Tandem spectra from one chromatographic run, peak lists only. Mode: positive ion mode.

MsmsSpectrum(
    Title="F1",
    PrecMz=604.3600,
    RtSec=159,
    ms2=[
    (188.069,104),
    (203.060,45),
    (293.282,79),
    (295.236,75),
    (395.325,48),
    (424.301,234),
    (438.285,187),
    (439.277,272),
    (442.255,67),
    (442.302,415),
    (443.311,121),
    (444.321,46),
    (456.301,79),
    (457.290,657),
    (458.289,344),
    (484.314,72),
    (558.335,44),
    (604.361,999)
]
)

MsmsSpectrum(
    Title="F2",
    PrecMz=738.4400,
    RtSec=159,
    ms2=[
    (115.091,390),
    (120.086,464),
    (136.081,117),
    (140.072,93),
    (181.103,107),
    (198.129,107),
    (203.108,110),
    (226.125,999),
    (230.131,89),
    (231.111,306),
    (233.137,86),
    (233.169,102),
    (243.118,111),
    (258.131,94),
    (282.286,275),
    (373.196,181),
    (507.279,81),
    (604.328,165)
]
)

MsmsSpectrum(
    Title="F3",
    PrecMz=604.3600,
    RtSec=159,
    ms2=[
    (188.072,49),
    (203.058,128),
    (203.069,94),
    (322.054,34),
    (424.301,125),
    (425.292,39),
    (425.318,36),
    (438.302,97),
    (439.272,113),
    (442.268,51),
    (442.290,136),
    (442.327,41),
    (443.303,80),
    (457.289,510),
    (458.296,129),
    (573.838,36),
    (586.405,59),
    (604.359,999)
]
)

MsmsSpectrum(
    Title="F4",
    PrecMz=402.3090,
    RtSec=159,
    ms2=[
    (69.072,28),
    (84.046,87),
    (91.059,39),
    (95.088,61),
    (102.058,54),
    (103.059,191),
    (105.070,44),
    (106.057,65),
    (107.050,75),
    (113.075,34),
    (120.085,999),
    (121.088,104),
    (130.052,37),
    (130.088,26),
    (135.085,27),
    (135.120,29),
    (148.064,60),
    (166.092,44)
]
)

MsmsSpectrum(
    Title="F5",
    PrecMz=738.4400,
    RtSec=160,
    ms2=[
    (70.069,385),
    (84.049,464),
    (86.100,192),
    (102.059,500),
    (115.092,999),
    (120.085,895),
    (136.080,142),
    (141.106,103),
    (198.131,181),
    (226.127,813),
    (231.112,235),
    (233.171,134),
    (249.165,129),
    (282.284,195),
    (302.149,87),
    (373.197,112),
    (604.327,132),
    (689.463,110)
]
)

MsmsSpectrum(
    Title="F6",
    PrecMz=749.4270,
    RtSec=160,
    ms2=[
    (70.070,238),
    (84.049,449),
    (86.101,160),
    (102.060,617),
    (115.092,999),
    (116.093,85),
    (120.086,324),
    (136.079,106),
    (226.126,230),
    (282.288,183),
    (319.134,70),
    (438.223,317),
    (439.218,73),
    (458.215,67),
    (535.262,84),
    (551.310,227),
    (552.310,61),
    (714.374,83)
]
)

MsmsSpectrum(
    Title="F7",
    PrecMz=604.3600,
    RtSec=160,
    ms2=[
    (136.080,62),
    (136.121,59),
    (181.105,61),
    (184.044,54),
    (188.075,107),
    (222.077,48),
    (266.032,59),
    (424.276,169),
    (425.277,76),
    (438.285,73),
    (439.281,175),
    (442.316,427),
    (443.313,130),
    (457.289,474),
    (458.283,172),
    (484.311,50),
    (519.339,76),
    (604.357,999)
]
)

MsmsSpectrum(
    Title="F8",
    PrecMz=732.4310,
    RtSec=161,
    ms2=[
    (70.068,182),
    (84.048,823),
    (86.100,332),
    (101.075,143),
    (102.059,862),
    (115.091,999),
    (208.130,267),
    (226.124,297),
    (254.253,91),
    (265.262,103),
    (282.290,113),
    (291.150,147),
    (404.234,282),
    (446.275,178),
    (517.317,469),
    (548.372,207),
    (623.355,127),
    (680.399,147)
]
)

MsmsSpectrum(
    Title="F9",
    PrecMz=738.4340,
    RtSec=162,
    ms2=[
    (70.069,350),
    (84.048,469),
    (86.101,311),
    (102.059,479),
    (115.091,999),
    (120.085,594),
    (121.085,201),
    (141.106,223),
    (198.135,130),
    (226.122,415),
    (230.134,142),
    (231.113,142),
    (248.146,117),
    (249.163,211),
    (282.289,119),
    (315.184,107),
    (396.236,119),
    (491.226,111)
]
)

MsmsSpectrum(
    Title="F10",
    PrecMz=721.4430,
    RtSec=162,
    ms2=[
    (70.069,290),
    (84.048,327),
    (86.100,340),
    (101.076,108),
    (102.060,411),
    (115.091,999),
    (141.110,105),
    (197.138,76),
    (198.128,113),
    (199.189,82),
    (203.110,90),
    (226.126,526),
    (243.121,108),
    (260.152,97),
    (282.287,145),
    (294.186,75),
    (339.212,95),
    (473.287,106)
]
)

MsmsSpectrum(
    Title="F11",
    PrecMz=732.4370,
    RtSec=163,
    ms2=[
    (70.070,198),
    (84.048,572),
    (86.101,309),
    (97.100,141),
    (102.059,802),
    (115.093,999),
    (226.124,205),
    (282.285,207),
    (404.236,376),
    (479.440,97),
    (503.252,80),
    (504.282,95),
    (517.323,382),
    (518.327,216),
    (653.395,87),
    (669.356,78),
    (680.371,238),
    (715.350,116)
]
)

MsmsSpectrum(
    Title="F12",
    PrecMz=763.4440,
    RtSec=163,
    ms2=[
    (70.068,471),
    (84.047,661),
    (87.076,82),
    (102.059,776),
    (115.091,999),
    (136.080,479),
    (226.128,192),
    (247.112,87),
    (282.293,89),
    (396.319,84),
    (434.175,93),
    (482.258,104),
    (532.393,99),
    (595.333,182),
    (596.333,93),
    (668.310,92),
    (681.303,88),
    (758.387,120)
]
)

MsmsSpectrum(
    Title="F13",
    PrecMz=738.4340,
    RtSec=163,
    ms2=[
    (70.069,291),
    (84.050,402),
    (86.101,278),
    (102.062,253),
    (115.091,999),
    (120.087,461),
    (129.072,151),
    (136.078,134),
    (141.106,175),
    (226.125,505),
    (231.103,148),
    (233.168,117),
    (243.120,166),
    (250.130,104),
    (265.260,118),
    (373.207,132),
    (398.297,131),
    (466.233,155)
]
)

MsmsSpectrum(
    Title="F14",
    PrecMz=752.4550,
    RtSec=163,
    ms2=[
    (115.091,459),
    (119.051,95),
    (136.080,942),
    (169.137,159),
    (198.130,247),
    (203.109,128),
    (226.125,999),
    (231.102,231),
    (246.126,102),
    (247.115,179),
    (249.166,364),
    (278.157,115),
    (389.194,223),
    (523.265,159),
    (620.317,394),
    (621.325,105),
    (655.446,129),
    (673.466,168)
]
)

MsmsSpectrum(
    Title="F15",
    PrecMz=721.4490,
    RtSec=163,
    ms2=[
    (70.069,274),
    (84.048,470),
    (86.101,396),
    (102.060,422),
    (115.091,999),
    (136.080,169),
    (141.107,100),
    (197.135,107),
    (198.132,169),
    (213.090,88),
    (226.124,839),
    (231.107,159),
    (249.161,91),
    (260.146,115),
    (282.287,162),
    (473.296,88),
    (570.344,104),
    (689.449,110)
]
)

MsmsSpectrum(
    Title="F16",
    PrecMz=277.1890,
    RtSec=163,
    ms2=[
    (91.059,52),
    (107.056,69),
    (115.059,48),
    (117.074,58),
    (123.050,75),
    (129.074,82),
    (131.089,119),
    (132.908,118),
    (133.915,194),
    (149.913,72),
    (163.083,65),
    (179.113,999),
    (180.117,101),
    (201.054,48),
    (217.168,63),
    (219.146,195),
    (235.177,910),
    (236.181,170)
]
)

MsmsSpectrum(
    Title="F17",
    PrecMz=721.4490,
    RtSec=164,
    ms2=[
    (70.069,330),
    (84.048,422),
    (86.100,394),
    (102.059,402),
    (115.091,999),
    (136.079,91),
    (141.108,101),
    (196.152,107),
    (197.135,100),
    (198.130,137),
    (208.111,92),
    (226.126,750),
    (231.104,101),
    (243.121,85),
    (249.167,141),
    (282.288,260),
    (339.212,113),
    (689.463,141)
]
)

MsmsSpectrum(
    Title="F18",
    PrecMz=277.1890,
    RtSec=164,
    ms2=[
    (105.073,60),
    (107.057,48),
    (119.089,36),
    (123.049,95),
    (129.073,46),
    (131.090,60),
    (132.907,60),
    (133.919,47),
    (135.087,69),
    (149.913,48),
    (150.918,40),
    (163.083,70),
    (179.113,999),
    (180.117,92),
    (217.166,115),
    (219.146,130),
    (235.176,996),
    (236.180,114)
]
)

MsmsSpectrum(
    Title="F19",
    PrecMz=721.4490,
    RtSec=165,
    ms2=[
    (70.068,400),
    (84.049,435),
    (86.100,461),
    (102.059,400),
    (115.091,972),
    (141.107,114),
    (198.128,188),
    (199.187,98),
    (203.110,103),
    (226.126,999),
    (227.130,100),
    (231.104,148),
    (249.167,141),
    (282.286,155),
    (339.210,159),
    (412.316,97),
    (473.286,117),
    (689.470,121)
]
)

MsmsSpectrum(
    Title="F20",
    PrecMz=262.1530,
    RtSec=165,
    ms2=[
    (146.066,29),
    (146.101,36),
    (172.084,25),
    (173.087,30),
    (186.098,118),
    (187.104,163),
    (188.112,32),
    (202.126,37),
    (203.138,149),
    (205.079,29),
    (206.089,37),
    (232.103,135),
    (233.107,28),
    (246.120,999),
    (247.127,284),
    (248.131,30),
    (262.151,234)
]
)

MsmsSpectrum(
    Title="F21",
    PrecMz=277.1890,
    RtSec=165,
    ms2=[
    (91.058,87),
    (105.076,45),
    (107.053,43),
    (119.089,41),
    (123.049,87),
    (129.072,66),
    (131.090,87),
    (132.908,43),
    (133.917,87),
    (149.913,61),
    (159.087,47),
    (163.082,64),
    (179.113,999),
    (180.116,111),
    (217.163,106),
    (219.147,154),
    (235.177,958),
    (236.180,175)
]
)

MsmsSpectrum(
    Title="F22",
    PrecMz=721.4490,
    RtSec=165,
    ms2=[
    (70.069,286),
    (84.048,304),
    (86.100,315),
    (102.059,317),
    (115.091,999),
    (136.080,139),
    (141.107,112),
    (196.152,95),
    (198.129,173),
    (208.115,93),
    (226.126,699),
    (231.104,140),
    (249.169,105),
    (282.288,281),
    (297.161,89),
    (339.214,171),
    (570.338,130),
    (689.464,109)
]
)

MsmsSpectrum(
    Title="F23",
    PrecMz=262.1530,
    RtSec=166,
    ms2=[
    (146.068,35),
    (146.102,34),
    (147.075,24),
    (172.080,27),
    (173.089,22),
    (186.097,138),
    (187.105,135),
    (188.110,23),
    (202.128,27),
    (203.138,153),
    (204.142,25),
    (205.082,32),
    (206.087,42),
    (232.104,130),
    (246.121,999),
    (247.125,342),
    (248.129,37),
    (262.151,240)
]
)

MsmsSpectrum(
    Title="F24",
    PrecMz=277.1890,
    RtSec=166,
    ms2=[
    (115.059,50),
    (123.050,64),
    (129.075,57),
    (130.081,49),
    (131.088,49),
    (133.916,93),
    (149.911,64),
    (150.921,45),
    (153.073,44),
    (159.084,51),
    (159.120,51),
    (163.081,64),
    (179.113,999),
    (180.115,90),
    (217.165,145),
    (219.144,113),
    (235.176,945),
    (236.181,160)
]
)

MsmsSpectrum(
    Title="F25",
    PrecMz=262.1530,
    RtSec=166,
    ms2=[
    (146.068,25),
    (146.102,40),
    (172.081,40),
    (173.089,37),
    (186.097,131),
    (187.105,116),
    (188.110,41),
    (202.126,32),
    (203.137,173),
    (204.144,27),
    (205.081,35),
    (206.088,38),
    (232.105,125),
    (233.108,22),
    (246.120,999),
    (247.127,320),
    (248.133,36),
    (262.152,249)
]
)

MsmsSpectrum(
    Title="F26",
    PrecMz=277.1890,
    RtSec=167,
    ms2=[
    (105.077,76),
    (123.049,52),
    (132.908,87),
    (133.916,120),
    (135.085,53),
    (142.081,59),
    (149.910,91),
    (150.919,73),
    (159.086,56),
    (161.101,53),
    (163.082,54),
    (167.915,51),
    (179.113,949),
    (180.115,113),
    (217.165,94),
    (219.144,141),
    (235.177,999),
    (236.178,159)
]
)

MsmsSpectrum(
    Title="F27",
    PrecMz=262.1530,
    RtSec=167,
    ms2=[
    (131.074,31),
    (144.084,36),
    (145.069,35),
    (145.094,26),
    (146.099,38),
    (173.088,39),
    (186.097,162),
    (187.106,159),
    (202.130,30),
    (203.138,162),
    (204.139,31),
    (206.088,51),
    (232.105,151),
    (233.109,22),
    (246.120,999),
    (247.127,326),
    (248.126,38),
    (262.153,318)
]
)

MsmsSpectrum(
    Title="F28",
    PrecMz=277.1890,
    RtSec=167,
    ms2=[
    (91.057,68),
    (105.073,79),
    (107.052,89),
    (123.047,64),
    (132.907,160),
    (133.914,301),
    (149.912,210),
    (150.922,166),
    (151.927,70),
    (159.086,74),
    (163.079,74),
    (167.924,144),
    (179.111,999),
    (180.118,82),
    (217.164,140),
    (219.143,97),
    (235.176,959),
    (236.179,134)
]
)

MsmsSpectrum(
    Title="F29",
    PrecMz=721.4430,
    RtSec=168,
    ms2=[
    (70.068,227),
    (84.049,397),
    (86.100,251),
    (102.059,302),
    (115.091,999),
    (141.109,116),
    (192.105,110),
    (198.131,139),
    (226.127,570),
    (227.131,105),
    (228.133,82),
    (231.107,145),
    (276.180,85),
    (278.160,85),
    (284.131,80),
    (302.145,102),
    (570.344,163),
    (689.446,94)
]
)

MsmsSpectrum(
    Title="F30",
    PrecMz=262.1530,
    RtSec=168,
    ms2=[
    (107.066,37),
    (145.070,39),
    (145.091,28),
    (146.104,37),
    (152.964,33),
    (173.090,28),
    (186.098,187),
    (187.104,246),
    (188.113,47),
    (202.132,90),
    (203.137,179),
    (204.138,37),
    (205.081,63),
    (206.091,67),
    (232.105,186),
    (246.119,999),
    (247.126,434),
    (262.150,287)
]
)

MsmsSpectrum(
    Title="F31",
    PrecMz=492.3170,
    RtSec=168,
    ms2=[
    (126.098,13),
    (137.074,635),
    (138.070,40),
    (150.052,16),
    (152.038,19),
    (248.106,27),
    (248.203,15),
    (249.097,17),
    (266.111,13),
    (290.121,55),
    (308.132,112),
    (314.122,14),
    (350.239,92),
    (378.244,58),
    (395.256,16),
    (456.296,40),
    (474.300,23),
    (492.318,999)
]
)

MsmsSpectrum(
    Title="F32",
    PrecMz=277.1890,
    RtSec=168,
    ms2=[
    (95.052,54),
    (123.049,171),
    (129.076,67),
    (131.093,77),
    (132.910,330),
    (133.915,613),
    (149.914,405),
    (150.917,295),
    (151.931,76),
    (159.121,55),
    (167.924,300),
    (168.932,63),
    (179.113,857),
    (180.119,153),
    (201.134,55),
    (219.146,215),
    (235.177,999),
    (236.186,108)
]
)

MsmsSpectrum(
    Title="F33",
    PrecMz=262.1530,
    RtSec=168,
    ms2=[
    (130.069,62),
    (144.087,64),
    (146.065,86),
    (146.100,61),
    (172.074,156),
    (173.089,64),
    (186.100,115),
    (187.104,291),
    (188.113,90),
    (202.125,48),
    (203.137,265),
    (205.083,64),
    (206.092,90),
    (232.103,290),
    (246.121,999),
    (247.126,674),
    (248.127,162),
    (262.152,253)
]
)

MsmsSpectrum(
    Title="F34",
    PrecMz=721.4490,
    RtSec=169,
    ms2=[
    (70.070,215),
    (84.048,299),
    (86.099,299),
    (102.059,449),
    (115.091,999),
    (116.094,112),
    (181.103,252),
    (199.111,116),
    (201.096,109),
    (226.126,435),
    (231.103,190),
    (242.152,256),
    (249.168,140),
    (260.146,132),
    (278.158,161),
    (283.282,121),
    (339.209,229),
    (673.394,129)
]
)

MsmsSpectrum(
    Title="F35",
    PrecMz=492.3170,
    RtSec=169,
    ms2=[
    (137.074,710),
    (147.056,15),
    (152.037,34),
    (157.068,15),
    (194.046,56),
    (211.152,17),
    (248.116,15),
    (290.116,19),
    (290.130,26),
    (308.124,45),
    (342.711,20),
    (350.240,75),
    (351.227,23),
    (378.234,98),
    (379.174,16),
    (379.233,24),
    (475.307,25),
    (492.315,999)
]
)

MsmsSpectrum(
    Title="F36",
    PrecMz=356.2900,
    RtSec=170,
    ms2=[
    (56.052,104),
    (65.041,44),
    (67.056,64),
    (74.064,787),
    (81.071,101),
    (83.086,148),
    (84.050,105),
    (87.046,53),
    (91.059,77),
    (93.074,79),
    (95.091,147),
    (97.107,81),
    (102.059,999),
    (107.090,109),
    (120.070,770),
    (121.108,118),
    (168.048,66),
    (339.278,66)
]
)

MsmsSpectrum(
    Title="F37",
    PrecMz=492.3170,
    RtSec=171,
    ms2=[
    (109.104,61),
    (117.073,61),
    (120.084,156),
    (137.074,773),
    (185.066,165),
    (202.092,66),
    (231.077,75),
    (248.123,75),
    (249.092,154),
    (286.163,84),
    (290.118,138),
    (308.127,138),
    (346.835,79),
    (363.816,63),
    (378.241,115),
    (384.164,88),
    (399.121,131),
    (492.318,999)
]
)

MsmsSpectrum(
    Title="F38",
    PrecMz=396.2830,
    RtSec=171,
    ms2=[
    (96.049,44),
    (120.088,33),
    (142.053,999),
    (145.103,33),
    (148.125,38),
    (157.101,33),
    (160.086,33),
    (280.851,53),
    (295.232,126),
    (300.858,47),
    (318.878,33),
    (321.083,33),
    (334.264,215),
    (334.292,82),
    (346.009,38),
    (378.268,109),
    (379.316,34),
    (396.286,72)
]
)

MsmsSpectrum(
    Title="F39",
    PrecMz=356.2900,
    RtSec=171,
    ms2=[
    (67.057,44),
    (69.073,43),
    (74.064,724),
    (81.074,97),
    (83.093,42),
    (84.050,237),
    (93.075,64),
    (95.090,174),
    (97.068,43),
    (102.060,999),
    (107.090,41),
    (120.071,705),
    (121.111,55),
    (149.140,48),
    (234.094,49),
    (245.901,44),
    (292.275,96),
    (293.275,46)
]
)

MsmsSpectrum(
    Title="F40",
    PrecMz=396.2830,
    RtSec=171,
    ms2=[
    (124.037,118),
    (130.052,74),
    (130.064,101),
    (142.051,999),
    (144.058,104),
    (148.065,81),
    (160.999,185),
    (161.139,69),
    (213.128,76),
    (213.179,96),
    (250.089,72),
    (295.229,94),
    (301.336,72),
    (322.949,143),
    (334.280,340),
    (350.270,138),
    (378.261,197),
    (396.282,269)
]
)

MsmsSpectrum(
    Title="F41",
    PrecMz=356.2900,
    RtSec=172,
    ms2=[
    (56.051,39),
    (69.074,67),
    (74.064,999),
    (79.061,39),
    (81.073,86),
    (83.090,86),
    (84.050,160),
    (95.091,317),
    (102.059,744),
    (105.077,39),
    (107.088,73),
    (120.070,975),
    (121.072,34),
    (126.100,41),
    (135.122,34),
    (149.029,44),
    (292.275,125),
    (351.098,40)
]
)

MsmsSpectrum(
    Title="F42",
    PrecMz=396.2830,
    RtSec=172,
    ms2=[
    (91.058,41),
    (93.079,41),
    (95.084,41),
    (120.063,69),
    (124.040,104),
    (131.082,55),
    (142.053,999),
    (142.136,70),
    (144.058,64),
    (173.142,46),
    (177.157,47),
    (180.061,67),
    (203.089,67),
    (307.238,46),
    (334.289,136),
    (335.283,44),
    (378.278,168),
    (396.284,200)
]
)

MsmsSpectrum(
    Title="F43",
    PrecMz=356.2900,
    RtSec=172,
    ms2=[
    (67.057,61),
    (74.063,642),
    (79.058,165),
    (81.073,215),
    (84.049,134),
    (91.058,87),
    (93.070,87),
    (95.088,89),
    (96.090,87),
    (97.069,63),
    (102.059,999),
    (106.054,85),
    (120.070,648),
    (121.074,63),
    (149.138,76),
    (276.888,71),
    (293.273,76),
    (297.041,104)
]
)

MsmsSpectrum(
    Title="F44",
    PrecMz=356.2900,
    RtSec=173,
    ms2=[
    (67.057,62),
    (69.073,124),
    (74.064,787),
    (77.039,122),
    (79.060,89),
    (81.074,101),
    (84.049,73),
    (88.044,182),
    (95.090,272),
    (102.059,999),
    (106.054,296),
    (107.088,63),
    (120.072,679),
    (121.068,61),
    (177.166,60),
    (227.886,83),
    (255.894,61),
    (276.916,183)
]
)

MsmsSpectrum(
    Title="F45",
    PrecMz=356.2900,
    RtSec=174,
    ms2=[
    (60.049,100),
    (69.074,86),
    (74.064,708),
    (79.058,294),
    (81.074,183),
    (83.089,189),
    (84.046,112),
    (88.043,143),
    (91.059,123),
    (93.078,88),
    (95.089,755),
    (102.057,804),
    (106.056,336),
    (120.070,999),
    (135.124,229),
    (137.127,141),
    (210.882,94),
    (219.078,117)
]
)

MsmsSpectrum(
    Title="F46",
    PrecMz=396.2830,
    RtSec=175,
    ms2=[
    (81.043,111),
    (81.079,50),
    (85.030,48),
    (95.090,115),
    (104.056,54),
    (123.128,50),
    (142.056,999),
    (154.088,90),
    (195.111,76),
    (198.088,54),
    (277.226,48),
    (278.859,52),
    (296.237,107),
    (296.312,56),
    (296.877,48),
    (334.259,50),
    (336.886,94),
    (396.278,119)
]
)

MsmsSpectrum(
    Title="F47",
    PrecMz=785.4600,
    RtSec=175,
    ms2=[
    (70.068,187),
    (84.048,519),
    (102.061,482),
    (115.092,999),
    (129.073,163),
    (136.081,694),
    (140.115,139),
    (185.134,241),
    (226.124,344),
    (310.313,185),
    (311.305,196),
    (482.238,131),
    (482.264,246),
    (526.235,153),
    (595.344,256),
    (758.408,245),
    (771.326,262),
    (776.944,136)
]
)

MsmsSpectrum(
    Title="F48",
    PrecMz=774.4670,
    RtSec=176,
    ms2=[
    (70.061,128),
    (70.068,304),
    (84.049,229),
    (86.101,236),
    (102.058,287),
    (115.090,999),
    (136.081,802),
    (169.139,119),
    (198.130,202),
    (203.105,138),
    (226.126,895),
    (231.099,219),
    (247.113,189),
    (249.166,312),
    (310.317,178),
    (389.191,133),
    (492.249,128),
    (523.258,186)
]
)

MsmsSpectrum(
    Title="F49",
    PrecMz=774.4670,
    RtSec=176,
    ms2=[
    (70.068,302),
    (84.049,283),
    (86.099,114),
    (91.059,128),
    (102.061,327),
    (115.091,999),
    (136.081,573),
    (198.130,250),
    (226.127,625),
    (247.115,230),
    (249.165,129),
    (310.317,127),
    (389.191,162),
    (412.239,135),
    (418.205,140),
    (495.288,113),
    (620.322,119),
    (699.464,114)
]
)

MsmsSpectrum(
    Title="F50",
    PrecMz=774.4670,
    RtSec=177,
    ms2=[
    (70.069,204),
    (84.052,151),
    (86.102,446),
    (102.059,371),
    (115.091,999),
    (135.082,148),
    (136.080,538),
    (137.083,178),
    (169.142,147),
    (198.130,268),
    (203.104,217),
    (226.124,854),
    (227.126,250),
    (230.079,163),
    (231.105,382),
    (249.168,288),
    (310.317,311),
    (685.697,178)
]
)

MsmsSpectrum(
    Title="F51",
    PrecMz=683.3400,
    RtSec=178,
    ms2=[
    (105.082,23),
    (111.031,24),
    (136.034,29),
    (187.137,24),
    (218.932,28),
    (226.167,24),
    (285.150,26),
    (325.177,23),
    (339.324,47),
    (498.365,96),
    (505.368,23),
    (508.368,225),
    (514.734,28),
    (520.352,26),
    (523.383,28),
    (530.934,26),
    (599.433,26),
    (683.333,999)
]
)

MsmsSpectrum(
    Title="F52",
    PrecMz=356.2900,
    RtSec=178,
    ms2=[
    (57.039,88),
    (69.076,79),
    (74.064,999),
    (81.071,396),
    (83.089,164),
    (84.048,187),
    (95.088,371),
    (97.110,95),
    (102.060,718),
    (114.084,194),
    (120.072,360),
    (121.066,115),
    (121.079,79),
    (209.884,277),
    (211.883,130),
    (245.905,81),
    (256.883,198),
    (264.095,130)
]
)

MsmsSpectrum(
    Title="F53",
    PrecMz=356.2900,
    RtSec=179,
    ms2=[
    (56.045,77),
    (65.045,75),
    (74.064,999),
    (81.072,177),
    (85.103,61),
    (86.097,57),
    (91.059,57),
    (93.076,232),
    (95.091,220),
    (97.105,104),
    (102.059,774),
    (109.104,129),
    (120.073,493),
    (143.101,75),
    (170.111,64),
    (209.881,173),
    (211.895,64),
    (213.901,59)
]
)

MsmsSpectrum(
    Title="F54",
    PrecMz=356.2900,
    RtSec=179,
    ms2=[
    (70.069,72),
    (74.064,999),
    (81.076,228),
    (83.096,142),
    (84.049,154),
    (91.056,189),
    (93.070,113),
    (97.104,160),
    (102.059,412),
    (107.087,103),
    (109.102,310),
    (116.057,76),
    (120.072,267),
    (121.072,92),
    (124.079,113),
    (195.779,144),
    (209.883,94),
    (260.888,96)
]
)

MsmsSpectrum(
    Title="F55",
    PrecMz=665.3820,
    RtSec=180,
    ms2=[
    (131.087,92),
    (201.048,69),
    (203.056,385),
    (207.828,72),
    (311.080,73),
    (389.243,135),
    (441.315,149),
    (444.348,70),
    (462.262,72),
    (485.321,886),
    (486.319,289),
    (487.326,139),
    (488.329,199),
    (489.500,109),
    (621.394,299),
    (622.391,76),
    (623.419,76),
    (665.382,999)
]
)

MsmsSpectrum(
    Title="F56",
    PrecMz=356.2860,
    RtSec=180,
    ms2=[
    (74.064,999),
    (81.075,133),
    (83.090,218),
    (84.044,109),
    (85.087,78),
    (88.045,93),
    (91.059,242),
    (95.092,126),
    (96.084,290),
    (97.104,159),
    (102.057,795),
    (106.053,370),
    (107.090,166),
    (120.067,399),
    (121.103,183),
    (139.120,81),
    (251.917,161),
    (324.258,102)
]
)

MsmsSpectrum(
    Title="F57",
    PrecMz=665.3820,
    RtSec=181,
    ms2=[
    (95.097,29),
    (132.088,43),
    (201.043,34),
    (203.060,177),
    (389.256,80),
    (390.248,53),
    (441.319,215),
    (442.326,88),
    (479.210,44),
    (485.314,471),
    (486.325,86),
    (487.325,180),
    (488.333,38),
    (603.387,31),
    (603.415,37),
    (621.383,263),
    (622.399,169),
    (665.382,999)
]
)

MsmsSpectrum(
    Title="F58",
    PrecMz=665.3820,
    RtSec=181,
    ms2=[
    (107.087,28),
    (173.098,48),
    (201.042,57),
    (203.057,151),
    (296.221,34),
    (389.260,40),
    (441.323,258),
    (442.329,63),
    (443.338,40),
    (485.316,511),
    (486.317,208),
    (487.330,107),
    (503.314,31),
    (603.383,32),
    (621.393,330),
    (622.388,178),
    (623.398,37),
    (665.382,999)
]
)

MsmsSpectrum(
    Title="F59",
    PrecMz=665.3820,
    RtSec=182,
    ms2=[
    (105.075,51),
    (201.045,32),
    (203.061,205),
    (204.055,48),
    (389.249,185),
    (441.323,113),
    (443.335,46),
    (444.342,31),
    (485.314,523),
    (486.318,104),
    (487.327,165),
    (503.345,31),
    (603.390,74),
    (604.389,48),
    (621.391,409),
    (622.393,69),
    (647.364,30),
    (665.380,999)
]
)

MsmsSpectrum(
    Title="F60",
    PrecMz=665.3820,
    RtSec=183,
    ms2=[
    (93.074,36),
    (131.093,23),
    (201.044,43),
    (203.060,155),
    (326.188,24),
    (389.253,87),
    (441.322,166),
    (442.328,40),
    (443.335,36),
    (444.346,24),
    (485.312,312),
    (486.324,156),
    (487.328,98),
    (488.342,39),
    (603.370,43),
    (621.394,277),
    (622.400,132),
    (665.383,999)
]
)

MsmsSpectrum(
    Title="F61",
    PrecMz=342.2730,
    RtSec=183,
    ms2=[
    (67.057,80),
    (77.042,136),
    (79.059,238),
    (81.074,285),
    (83.091,55),
    (88.043,513),
    (91.059,102),
    (93.074,250),
    (95.090,376),
    (97.107,89),
    (106.054,999),
    (107.058,66),
    (107.088,183),
    (109.106,68),
    (111.087,65),
    (121.104,205),
    (135.123,166),
    (149.131,68)
]
)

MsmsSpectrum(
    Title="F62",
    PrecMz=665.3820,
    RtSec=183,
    ms2=[
    (131.092,29),
    (190.094,38),
    (201.047,36),
    (203.059,144),
    (389.258,101),
    (441.318,193),
    (442.324,73),
    (485.315,545),
    (486.308,64),
    (486.345,62),
    (487.332,75),
    (603.386,40),
    (621.393,403),
    (622.390,112),
    (622.417,51),
    (623.404,24),
    (647.347,20),
    (665.383,999)
]
)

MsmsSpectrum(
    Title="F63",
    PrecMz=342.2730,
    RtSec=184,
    ms2=[
    (60.047,254),
    (67.057,147),
    (77.042,131),
    (79.058,401),
    (81.072,339),
    (83.092,348),
    (88.044,340),
    (91.059,81),
    (93.074,306),
    (95.090,416),
    (97.105,59),
    (106.054,999),
    (107.060,76),
    (109.102,65),
    (111.083,80),
    (121.105,249),
    (122.102,68),
    (135.119,115)
]
)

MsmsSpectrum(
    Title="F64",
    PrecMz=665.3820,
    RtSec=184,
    ms2=[
    (203.060,326),
    (389.253,103),
    (390.255,46),
    (441.325,165),
    (442.241,29),
    (443.337,32),
    (485.312,534),
    (486.308,32),
    (486.327,35),
    (487.328,129),
    (488.341,38),
    (503.318,38),
    (603.388,75),
    (604.396,42),
    (621.391,343),
    (622.381,131),
    (647.374,31),
    (665.383,999)
]
)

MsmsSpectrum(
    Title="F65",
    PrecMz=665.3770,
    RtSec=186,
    ms2=[
    (198.152,31),
    (203.059,142),
    (203.234,51),
    (204.064,46),
    (268.160,41),
    (287.175,36),
    (389.255,88),
    (390.250,45),
    (441.324,59),
    (485.318,327),
    (486.315,59),
    (487.305,50),
    (487.339,41),
    (603.369,126),
    (604.385,33),
    (621.392,370),
    (622.391,198),
    (665.379,999)
]
)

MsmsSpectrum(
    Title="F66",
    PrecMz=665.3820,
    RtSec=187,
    ms2=[
    (91.057,69),
    (93.076,60),
    (105.072,52),
    (119.092,65),
    (203.061,211),
    (204.062,74),
    (441.325,125),
    (443.337,61),
    (485.315,530),
    (486.308,144),
    (486.757,51),
    (503.328,132),
    (603.374,60),
    (621.359,79),
    (621.372,117),
    (621.406,287),
    (622.392,68),
    (665.381,999)
]
)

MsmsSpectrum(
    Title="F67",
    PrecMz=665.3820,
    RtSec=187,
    ms2=[
    (105.089,80),
    (131.090,69),
    (203.059,219),
    (204.059,54),
    (441.323,159),
    (443.324,66),
    (485.312,489),
    (486.329,112),
    (487.327,139),
    (487.357,41),
    (488.285,54),
    (488.335,74),
    (503.329,79),
    (529.740,51),
    (621.380,244),
    (621.567,40),
    (622.392,52),
    (665.383,999)
]
)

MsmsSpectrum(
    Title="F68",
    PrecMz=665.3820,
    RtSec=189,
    ms2=[
    (105.076,102),
    (111.033,58),
    (119.081,80),
    (222.154,68),
    (323.160,58),
    (367.161,49),
    (441.322,126),
    (459.339,175),
    (470.345,49),
    (485.318,123),
    (486.309,129),
    (487.340,202),
    (516.333,63),
    (603.391,161),
    (604.394,77),
    (621.391,529),
    (622.404,192),
    (665.385,999)
]
)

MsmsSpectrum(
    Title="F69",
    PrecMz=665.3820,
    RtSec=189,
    ms2=[
    (147.090,66),
    (201.038,70),
    (201.047,119),
    (203.059,187),
    (231.050,70),
    (361.249,140),
    (386.954,79),
    (434.169,89),
    (485.319,177),
    (487.347,162),
    (603.392,113),
    (603.730,70),
    (621.355,138),
    (622.390,94),
    (623.401,189),
    (647.362,72),
    (660.903,104),
    (665.386,999)
]
)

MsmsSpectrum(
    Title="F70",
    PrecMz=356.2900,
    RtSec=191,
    ms2=[
    (56.051,139),
    (74.063,802),
    (79.058,198),
    (81.073,156),
    (84.048,75),
    (91.058,136),
    (93.074,162),
    (95.086,72),
    (97.072,75),
    (97.102,78),
    (102.059,999),
    (108.092,78),
    (120.070,731),
    (135.120,72),
    (158.086,182),
    (166.130,101),
    (210.883,160),
    (255.882,78)
]
)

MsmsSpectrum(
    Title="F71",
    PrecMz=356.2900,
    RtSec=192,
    ms2=[
    (56.053,128),
    (74.064,757),
    (77.043,67),
    (79.059,71),
    (80.062,52),
    (81.073,115),
    (84.048,207),
    (93.074,194),
    (95.089,387),
    (97.102,64),
    (102.058,999),
    (103.055,74),
    (105.073,84),
    (106.054,77),
    (107.091,109),
    (120.072,840),
    (227.886,68),
    (255.886,82)
]
)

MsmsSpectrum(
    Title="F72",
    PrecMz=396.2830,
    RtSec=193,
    ms2=[
    (74.064,100),
    (81.073,102),
    (82.936,49),
    (103.055,60),
    (106.051,93),
    (117.071,67),
    (130.067,51),
    (142.051,999),
    (181.069,67),
    (185.050,51),
    (238.227,58),
    (253.175,60),
    (263.088,109),
    (294.016,51),
    (296.246,51),
    (318.870,62),
    (334.275,78),
    (378.256,65)
]
)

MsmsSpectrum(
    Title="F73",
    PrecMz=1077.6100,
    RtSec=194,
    ms2=[
    (136.078,452),
    (240.275,999),
    (278.123,231),
    (320.137,198),
    (365.158,209),
    (383.334,310),
    (396.328,408),
    (434.353,230),
    (452.356,186),
    (498.359,194),
    (747.453,243),
    (765.458,196),
    (1007.597,194),
    (1025.545,221),
    (1042.577,190),
    (1043.539,207),
    (1060.608,226),
    (1073.491,210)
]
)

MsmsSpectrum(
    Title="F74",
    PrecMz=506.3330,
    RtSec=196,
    ms2=[
    (107.091,31),
    (137.075,558),
    (138.078,33),
    (248.115,102),
    (249.133,58),
    (289.148,36),
    (290.107,41),
    (290.122,95),
    (295.125,32),
    (308.135,68),
    (364.259,64),
    (365.271,33),
    (406.130,47),
    (407.798,48),
    (408.808,31),
    (429.797,46),
    (488.852,32),
    (506.333,999)
]
)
